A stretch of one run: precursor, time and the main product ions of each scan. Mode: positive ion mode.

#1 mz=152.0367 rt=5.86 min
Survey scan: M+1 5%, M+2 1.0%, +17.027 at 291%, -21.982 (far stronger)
major, 15-100% | 56.049 / 84.046
minor, 0-15% | 44.013 / 107.070

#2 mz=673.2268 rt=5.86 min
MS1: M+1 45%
major, 15-100% | 359.101 / 505.164 / 509.142 / 527.145 / 673.231
minor, 0-15% | 44.022 / 77.092 / 126.942 / 180.894 / 191.039 / 207.022 / 220.788 / 319.687 / 333.828 / 337.120 / 347.152 / 362.010 / 392.063 / 491.115 / 503.614 / 506.447 / 510.094

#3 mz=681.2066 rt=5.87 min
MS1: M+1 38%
major, 15-100% | 345.086 / 359.101 / 513.145 / 527.165 / 535.133 / 681.211
minor, 0-15% | 191.049 / 367.074 / 460.111 / 505.164 / 521.158 / 543.147 / 549.160 / 673.224

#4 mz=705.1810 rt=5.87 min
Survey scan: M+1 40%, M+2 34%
major, 15-100% | 345.094 / 359.117 / 369.074 / 391.051 / 513.149 / 521.145 / 527.168 / 535.136 / 537.121 / 541.079 / 559.105 / 600.089 / 680.214 / 681.223 / 689.224 / 696.226 / 705.184
minor, 0-15% | 82.959 / 96.052 / 99.127 / 191.039 / 233.063

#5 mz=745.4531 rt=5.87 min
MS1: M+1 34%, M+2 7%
major, 15-100% | 745.455

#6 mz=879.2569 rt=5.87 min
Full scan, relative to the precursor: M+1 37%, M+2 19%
major, 15-100% | 745.452

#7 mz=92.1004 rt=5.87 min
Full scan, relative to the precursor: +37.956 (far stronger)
major, 15-100% | 41.037 / 42.043 / 44.059 / 45.067 / 46.073 / 73.060 / 74.072
minor, 0-15% | 40.032 / 43.047 / 47.066 / 48.076 / 49.062 / 50.039 / 50.927 / 51.960 / 53.005 / 56.026 / 60.060 / 61.062 / 72.055 / 89.055 / 92.104

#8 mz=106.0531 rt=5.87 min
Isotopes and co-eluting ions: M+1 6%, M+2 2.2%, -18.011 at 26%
major, 15-100% | 42.035 / 60.046
minor, 0-15% | 43.019

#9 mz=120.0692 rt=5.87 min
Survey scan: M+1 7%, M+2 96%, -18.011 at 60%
major, 15-100% | 56.050 / 57.034 / 74.061
minor, 0-15% | 46.030 / 58.066 / 59.073 / 60.046 / 102.095

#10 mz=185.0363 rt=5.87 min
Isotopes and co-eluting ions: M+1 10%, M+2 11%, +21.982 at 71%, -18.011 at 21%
major, 15-100% | 56.050 / 56.966 / 58.068 / 72.959 / 74.062 / 87.099 / 96.017 / 97.994 / 98.986 / 102.970 / 124.008 / 125.079
minor, 0-15% | 43.056 / 44.051 / 45.032 / 60.049 / 61.028 / 67.990 / 71.952 / 80.964 / 83.000 / 83.979

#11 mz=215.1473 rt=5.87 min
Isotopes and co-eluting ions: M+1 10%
major, 15-100% | 58.066 / 59.076 / 60.082 / 70.066 / 83.077 / 98.065 / 98.981 / 100.077 / 112.079 / 114.062 / 128.075 / 156.071 / 187.157
minor, 0-15% | 68.048 / 69.068 / 72.081 / 84.081 / 85.029 / 96.072 / 114.949 / 118.091 / 135.051

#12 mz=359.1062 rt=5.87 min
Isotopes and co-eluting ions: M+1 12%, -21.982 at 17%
major, 15-100% | 191.047

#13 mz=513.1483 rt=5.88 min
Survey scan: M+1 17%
major, 15-100% | 177.031 / 191.045 / 345.094 / 359.101 / 513.142
minor, 0-15% | 170.068 / 173.042 / 353.095 / 367.071 / 375.070 / 381.099 / 484.661 / 505.157

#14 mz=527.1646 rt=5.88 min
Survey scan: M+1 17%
major, 15-100% | 191.047 / 359.107
minor, 0-15% | 381.096

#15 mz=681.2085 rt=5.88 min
major, 15-100% | 359.107 / 513.142 / 527.168 / 535.136 / 681.208
minor, 0-15% | 191.047 / 345.086 / 352.066 / 367.068 / 381.088 / 426.056 / 518.133 / 527.326 / 543.130 / 549.134 / 673.228

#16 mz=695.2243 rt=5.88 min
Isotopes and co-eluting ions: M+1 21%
major, 15-100% | 359.101 / 527.162 / 549.160 / 695.225
minor, 0-15% | 191.043 / 381.085 / 513.155

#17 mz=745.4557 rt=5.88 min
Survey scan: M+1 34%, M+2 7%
major, 15-100% | 745.452

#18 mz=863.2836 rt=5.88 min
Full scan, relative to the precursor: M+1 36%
major, 15-100% | 745.452
minor, 0-15% | 527.165 / 863.273

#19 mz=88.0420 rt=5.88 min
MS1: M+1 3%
major, 15-100% | 42.035 / 43.023 / 43.905 / 44.053 / 45.002 / 47.048 / 49.024 / 50.960 / 58.032 / 64.932 / 68.909 / 70.035 / 71.102 / 73.001 / 76.920 / 77.913 / 79.000 / 80.107 / 81.918

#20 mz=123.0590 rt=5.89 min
major, 15-100% | 41.027 / 42.034 / 80.050
minor, 0-15% | 41.911 / 53.041 / 78.035 / 82.057 / 95.066 / 123.060

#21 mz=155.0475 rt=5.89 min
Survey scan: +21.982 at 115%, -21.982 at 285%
major, 15-100% | 43.029 / 48.965 / 51.022 / 52.026 / 54.036 / 56.908 / 57.915 / 61.030 / 64.948 / 66.969 / 67.980 / 69.957 / 70.068 / 71.002 / 72.961 / 81.044 / 82.068 / 109.032 / 110.059 / 111.075 / 136.039 / 138.048

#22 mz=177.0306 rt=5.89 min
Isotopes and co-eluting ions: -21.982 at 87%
major, 15-100% | 40.023 / 42.035 / 46.030 / 46.937 / 48.922 / 57.071 / 58.053 / 60.047 / 62.926 / 63.918 / 66.010 / 68.049 / 70.069 / 71.070 / 76.029 / 106.067 / 117.987 / 122.871 / 131.031 / 134.099 / 152.102 / 174.218

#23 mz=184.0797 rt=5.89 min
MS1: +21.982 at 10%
major, 15-100% | 45.033 / 60.083 / 71.076 / 83.000 / 86.099 / 98.985 / 111.007 / 125.002
minor, 0-15% | 41.051 / 56.051 / 58.073 / 70.062 / 80.977 / 92.019 / 101.018 / 104.117 / 107.077 / 120.014 / 149.038 / 166.070 / 181.004 / 184.080

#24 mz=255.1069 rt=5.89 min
major, 15-100% | 123.060
minor, 0-15% | 55.018 / 57.034 / 80.054 / 85.030 / 106.033

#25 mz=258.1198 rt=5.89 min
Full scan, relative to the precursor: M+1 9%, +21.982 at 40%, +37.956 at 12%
major, 15-100% | 86.098 / 104.110 / 125.002 / 184.080
minor, 0-15% | 60.082 / 84.046 / 98.982 / 123.060 / 166.069

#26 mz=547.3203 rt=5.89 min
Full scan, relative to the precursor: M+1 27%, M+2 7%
major, 15-100% | 547.321
minor, 0-15% | 68.086 / 70.064 / 74.877 / 80.964 / 85.090 / 86.099 / 104.108 / 125.005 / 155.084 / 156.016 / 163.861 / 166.107 / 184.082 / 283.203 / 294.167 / 311.190 / 365.210 / 400.250 / 417.766 / 530.296 / 545.626

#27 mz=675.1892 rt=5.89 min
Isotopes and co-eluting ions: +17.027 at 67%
major, 15-100% | 507.133 / 511.151 / 521.151 / 529.109 / 543.130 / 547.324 / 675.183
minor, 0-15% | 47.963 / 127.072 / 167.162 / 191.049 / 207.012 / 221.022 / 313.259 / 339.074 / 356.175 / 359.120 / 361.051 / 362.366 / 505.157 / 505.606 / 528.152

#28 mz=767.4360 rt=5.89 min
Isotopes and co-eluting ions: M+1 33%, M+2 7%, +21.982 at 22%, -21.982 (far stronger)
major, 15-100% | 767.440
minor, 0-15% | 749.428

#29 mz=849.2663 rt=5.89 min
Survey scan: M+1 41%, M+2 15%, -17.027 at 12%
major, 15-100% | 767.440
minor, 0-15% | 513.155 / 527.158 / 681.215 / 789.421 / 849.262

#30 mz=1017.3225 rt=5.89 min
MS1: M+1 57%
major, 15-100% | 513.145 / 527.165 / 681.200 / 695.217 / 703.207 / 849.258 / 871.248 / 957.483 / 1017.333
minor, 0-15% | 217.897 / 293.680 / 326.324 / 332.797 / 498.674 / 528.152 / 551.452 / 562.970 / 614.527 / 638.737 / 648.119 / 696.315 / 789.401

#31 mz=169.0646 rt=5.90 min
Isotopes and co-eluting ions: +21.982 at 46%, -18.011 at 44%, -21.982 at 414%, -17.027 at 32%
major, 15-100% | 84.047
minor, 0-15% | 56.051 / 134.066

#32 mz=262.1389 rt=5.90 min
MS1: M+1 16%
major, 15-100% | 85.032 / 144.106
minor, 0-15% | 57.036 / 58.065 / 59.075 / 60.086 / 69.027 / 82.014 / 98.976 / 100.982 / 103.041 / 106.063 / 123.061 / 134.040 / 136.146 / 152.042 / 161.077 / 162.117 / 175.121 / 179.110 / 185.053 / 262.140

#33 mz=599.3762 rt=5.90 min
major, 15-100% | 59.073 / 72.081 / 85.030 / 118.851 / 148.875 / 153.179 / 157.138 / 236.103 / 263.144 / 283.267 / 338.888 / 345.089 / 352.113 / 354.056 / 356.202 / 359.101 / 361.933 / 376.225 / 399.247 / 416.419 / 431.136 / 590.788

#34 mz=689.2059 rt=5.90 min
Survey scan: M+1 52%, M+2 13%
major, 15-100% | 359.115 / 521.141 / 527.165 / 543.134
minor, 0-15% | 78.960 / 92.090 / 191.047 / 199.169 / 207.020 / 261.133 / 272.106 / 284.294 / 346.118 / 353.087 / 375.076 / 505.176 / 513.139 / 525.121 / 529.193 / 599.407 / 599.792 / 629.141

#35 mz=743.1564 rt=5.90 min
major, 15-100% | 159.984 / 174.954 / 191.045 / 196.919 / 201.108 / 207.020 / 208.079 / 264.109 / 358.995 / 359.099 / 375.068 / 513.161 / 521.141 / 527.155 / 543.143 / 589.075 / 616.406 / 663.364 / 667.177 / 677.340 / 689.183 / 734.373

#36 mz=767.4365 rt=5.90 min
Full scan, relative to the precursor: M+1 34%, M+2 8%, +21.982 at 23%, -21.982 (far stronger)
major, 15-100% | 767.436
minor, 0-15% | 723.404 / 749.432

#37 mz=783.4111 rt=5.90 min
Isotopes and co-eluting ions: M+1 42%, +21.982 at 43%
major, 15-100% | 767.436

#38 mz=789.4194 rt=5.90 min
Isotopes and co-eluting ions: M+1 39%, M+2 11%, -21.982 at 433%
major, 15-100% | 789.413
minor, 0-15% | 191.049 / 527.142 / 543.134 / 577.342 / 599.297 / 695.232 / 715.364 / 727.390 / 745.386 / 753.442 / 759.402 / 771.405 / 783.407 / 786.987

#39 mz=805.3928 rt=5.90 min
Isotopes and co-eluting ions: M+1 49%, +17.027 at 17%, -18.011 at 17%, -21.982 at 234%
major, 15-100% | 789.409 / 805.391
minor, 0-15% | 359.120 / 527.152 / 675.172 / 711.190 / 745.390 / 761.356 / 771.413 / 787.385

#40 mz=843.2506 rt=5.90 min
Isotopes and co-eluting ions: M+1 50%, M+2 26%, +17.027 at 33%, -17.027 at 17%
major, 15-100% | 659.197 / 675.191 / 697.179 / 711.186 / 805.379 / 805.494 / 843.256
minor, 0-15% | 191.047 / 260.833 / 263.096 / 348.124 / 359.104 / 438.730 / 468.481 / 505.167 / 505.742 / 507.111 / 513.164 / 521.154 / 522.169 / 527.184 / 534.495

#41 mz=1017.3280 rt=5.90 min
major, 15-100% | 681.219 / 695.217 / 1017.324
minor, 0-15% | 208.026 / 208.966 / 293.914 / 325.692 / 335.705 / 352.087 / 359.107 / 378.144 / 408.130 / 426.024 / 473.193 / 499.130 / 513.145 / 527.139 / 534.408 / 849.262 / 863.281 / 871.273 / 957.488

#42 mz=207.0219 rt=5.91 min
major, 15-100% | 40.045 / 45.017 / 55.944 / 68.997 / 72.915 / 73.067 / 76.872 / 77.965 / 78.960 / 81.059 / 81.880 / 82.109 / 126.062 / 127.983 / 131.822 / 136.143 / 138.126 / 143.008 / 145.143 / 146.100 / 148.120 / 161.056

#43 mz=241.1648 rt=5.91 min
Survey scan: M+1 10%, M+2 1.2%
major, 15-100% | 241.165
minor, 0-15% | 58.066 / 70.066 / 84.083 / 98.099 / 98.979 / 100.116 / 128.108 / 144.105 / 168.109 / 196.103 / 213.166

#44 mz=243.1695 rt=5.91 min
major, 15-100% | 241.161 / 243.166
minor, 0-15% | 58.067 / 84.083 / 128.107 / 196.097 / 198.110

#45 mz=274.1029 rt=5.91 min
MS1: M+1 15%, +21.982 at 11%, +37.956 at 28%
major, 15-100% | 44.051 / 70.067 / 79.055 / 83.058 / 95.052 / 96.043 / 112.047 / 119.981 / 121.035 / 124.014 / 125.007 / 132.047 / 138.058 / 141.056 / 144.073 / 150.055 / 153.153 / 169.057 / 178.995 / 181.053 / 189.198 / 243.168

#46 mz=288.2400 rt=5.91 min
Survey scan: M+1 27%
major, 15-100% | 55.058 / 60.084 / 72.081 / 84.080 / 86.098 / 130.090 / 169.059 / 175.154 / 189.167 / 229.156 / 288.239
minor, 0-15% | 46.067 / 58.981 / 71.071 / 85.102 / 90.947 / 97.074 / 118.086 / 138.065 / 144.144 / 152.040 / 155.084

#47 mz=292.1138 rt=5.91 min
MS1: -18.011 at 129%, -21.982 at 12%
major, 15-100% | 60.037 / 97.033 / 120.046 / 121.009 / 123.052 / 124.006 / 130.056 / 132.055 / 136.043 / 138.058 / 146.118 / 151.022 / 154.046 / 169.054 / 179.037 / 189.167 / 195.087 / 197.063 / 223.988 / 232.094 / 233.072 / 255.839

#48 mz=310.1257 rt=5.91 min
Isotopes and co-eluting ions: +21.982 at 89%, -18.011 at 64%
major, 15-100% | 70.066 / 84.048 / 112.040 / 121.032 / 130.055 / 150.059 / 151.043 / 167.037 / 168.068 / 196.064 / 197.047 / 214.075
minor, 0-15% | 60.044 / 73.035 / 103.047 / 109.033 / 120.049 / 123.047 / 138.058 / 179.037 / 232.092 / 274.093

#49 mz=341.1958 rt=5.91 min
major, 15-100% | 70.066 / 116.074 / 127.092 / 155.087 / 181.109 / 198.127 / 226.128
minor, 0-15% | 55.979 / 58.016 / 68.959 / 84.024 / 90.039 / 98.061 / 101.059 / 106.062 / 108.045 / 121.027 / 129.069 / 187.118 / 208.111 / 209.104 / 232.092

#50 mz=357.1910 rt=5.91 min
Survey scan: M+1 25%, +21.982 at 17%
major, 15-100% | 70.066 / 116.074 / 127.088 / 155.084 / 203.110 / 242.118 / 244.173
minor, 0-15% | 42.018 / 84.079 / 86.104 / 101.075 / 114.054 / 129.076 / 130.090 / 137.847 / 145.070 / 147.116 / 156.069 / 157.096 / 183.080 / 185.101 / 229.168

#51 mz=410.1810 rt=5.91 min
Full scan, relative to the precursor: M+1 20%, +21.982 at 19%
major, 15-100% | 277.129 / 323.148 / 392.171 / 410.179
minor, 0-15% | 102.011 / 109.918 / 116.074 / 126.052 / 138.056 / 144.077 / 146.127 / 168.074 / 185.090 / 186.087 / 191.039 / 193.790 / 206.061 / 207.111 / 242.129 / 252.103 / 296.132 / 305.133

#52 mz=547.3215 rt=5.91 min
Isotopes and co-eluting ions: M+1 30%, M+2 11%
major, 15-100% | 547.317
minor, 0-15% | 112.062 / 127.094 / 152.083 / 155.091 / 166.078 / 181.073 / 186.958 / 191.049 / 294.174 / 311.200 / 329.201 / 337.221 / 354.239 / 365.218 / 382.243 / 400.253 / 410.188 / 473.272 / 529.312 / 530.292 / 545.632

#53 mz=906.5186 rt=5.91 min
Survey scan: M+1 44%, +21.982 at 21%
major, 15-100% | 547.317 / 906.517
minor, 0-15% | 42.911 / 52.998 / 66.952 / 140.170 / 162.121 / 184.024 / 188.815 / 215.982 / 258.308 / 266.788 / 279.762 / 311.185 / 330.166 / 360.090 / 365.204 / 367.019 / 400.275 / 415.058 / 527.135 / 833.721

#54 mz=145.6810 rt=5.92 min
major, 15-100% | 43.020 / 45.036 / 60.084 / 87.048
minor, 0-15% | 44.051 / 58.067

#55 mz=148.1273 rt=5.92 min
major, 15-100% | 84.047 / 85.050 / 87.046
minor, 0-15% | 41.040 / 42.043 / 43.019 / 45.035 / 56.051 / 57.054 / 60.083 / 74.007 / 89.049 / 131.058

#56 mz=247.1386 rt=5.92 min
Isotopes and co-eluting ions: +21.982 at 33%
major, 15-100% | 72.083 / 84.046 / 85.051 / 86.098
minor, 0-15% | 42.037 / 43.019 / 44.047 / 55.055 / 56.050 / 57.054 / 69.034 / 70.073 / 89.050 / 102.018 / 116.071 / 118.091 / 124.044 / 130.052 / 136.072 / 148.063 / 184.106 / 247.138

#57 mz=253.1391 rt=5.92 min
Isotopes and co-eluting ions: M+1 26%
major, 15-100% | 40.951 / 70.068 / 71.052 / 72.084 / 81.046 / 86.096 / 96.080 / 97.020 / 98.978 / 101.992 / 107.063 / 110.078 / 124.114 / 138.182 / 155.967 / 156.083 / 180.197 / 191.992 / 198.203 / 235.121 / 235.958 / 243.190

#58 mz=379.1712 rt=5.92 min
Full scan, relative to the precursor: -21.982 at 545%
major, 15-100% | 62.985 / 86.102 / 87.036 / 90.014 / 110.073 / 117.886 / 126.142 / 130.053 / 138.061 / 152.154 / 156.071 / 162.008 / 168.114 / 179.065 / 181.108 / 190.988 / 197.102 / 232.148 / 237.790 / 244.090 / 264.098 / 282.116

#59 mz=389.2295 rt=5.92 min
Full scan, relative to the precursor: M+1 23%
major, 15-100% | 46.064 / 70.067 / 111.044 / 112.089 / 115.092 / 116.073 / 141.110 / 147.073 / 152.057 / 153.823 / 155.080 / 156.892 / 158.100 / 169.063 / 170.102 / 172.108 / 203.156 / 215.119 / 284.142 / 308.146 / 319.171 / 326.169

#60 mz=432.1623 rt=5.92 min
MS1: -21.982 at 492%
major, 15-100% | 89.065 / 130.053 / 133.095 / 174.135 / 185.099 / 191.045 / 196.073 / 201.108 / 203.978 / 215.127 / 218.970 / 226.090 / 229.092 / 235.994 / 242.098 / 245.189 / 256.079 / 267.043 / 274.305 / 303.870 / 389.232 / 402.139

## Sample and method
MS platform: ABI Sciex 6600 TripleTOF
Preparation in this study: Cells extracted with acetonitrile:methanol:water 2:2:1 with labeled internal standards, homogenized, sonicated, dried, reconstituted in 50% acetonitrile; HILIC (BEH Amide) UPLC with TripleTOF 6600 IDA, positive mode.
Sample: run type: pooled QC; material: Breast cancer cells; sample source: MCF-7 cell; chromatography: Reversed phase; ACQUITY UPLC BEH Amide (100 x 2.1mm,1.7um)
Study: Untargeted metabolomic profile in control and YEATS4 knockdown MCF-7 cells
